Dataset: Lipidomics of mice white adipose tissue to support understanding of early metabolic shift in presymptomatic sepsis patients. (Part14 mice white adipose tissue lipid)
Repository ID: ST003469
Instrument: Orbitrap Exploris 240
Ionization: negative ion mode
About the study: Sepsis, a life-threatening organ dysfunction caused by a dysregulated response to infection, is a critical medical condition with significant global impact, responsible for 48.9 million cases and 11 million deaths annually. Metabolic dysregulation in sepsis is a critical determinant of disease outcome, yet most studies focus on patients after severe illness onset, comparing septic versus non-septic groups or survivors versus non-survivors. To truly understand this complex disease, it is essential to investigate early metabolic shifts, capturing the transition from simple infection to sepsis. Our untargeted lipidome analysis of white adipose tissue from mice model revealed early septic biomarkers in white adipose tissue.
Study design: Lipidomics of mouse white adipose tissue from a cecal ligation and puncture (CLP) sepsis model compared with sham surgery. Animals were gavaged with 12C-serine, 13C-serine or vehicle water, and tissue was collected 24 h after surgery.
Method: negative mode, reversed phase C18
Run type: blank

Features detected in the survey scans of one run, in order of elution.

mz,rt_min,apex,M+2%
756.671,14.91,6.0e4,-
305.900,14.92,2.8e4,-
259.897,14.92,2.7e4,-
742.339,14.92,2.5e4,-
521.990,14.92,2.4e4,-
776.571,14.93,3.5e4,-
731.312,14.95,4.2e4,-
306.937,14.96,2.4e4,-
250.981,14.98,4.2e4,-
588.826,14.98,2.5e4,-
243.947,14.98,2.4e4,-
262.893,14.99,3.1e4,-
285.853,14.99,2.3e4,-
366.905,15.00,2.8e4,-
667.857,15.00,2.7e4,-
657.827,15.00,2.4e4,-
315.041,15.00,2.3e4,-
722.279,15.01,3.0e4,-
732.308,15.02,6.0e4,-
627.804,15.02,2.9e4,-
484.834,15.02,2.6e4,-
443.865,15.02,2.5e4,-
457.879,15.03,2.3e4,-
546.182,15.03,2.3e4,-
364.877,15.04,2.5e4,-
776.434,15.05,5.7e4,-
733.310,15.05,3.9e4,-
766.692,15.05,3.7e4,-
491.831,15.06,2.4e4,-
1490.238,15.06,2.4e4,-
880.215,15.09,2.5e4,-
740.677,15.10,4.7e4,-
757.670,15.10,2.9e4,-
227.967,15.10,2.5e4,-
615.843,15.10,2.4e4,-
656.160,15.11,3.0e4,-
734.829,15.13,2.9e4,-
770.688,15.13,2.9e4,-
686.773,15.13,2.5e4,-
203.844,15.14,2.4e4,-
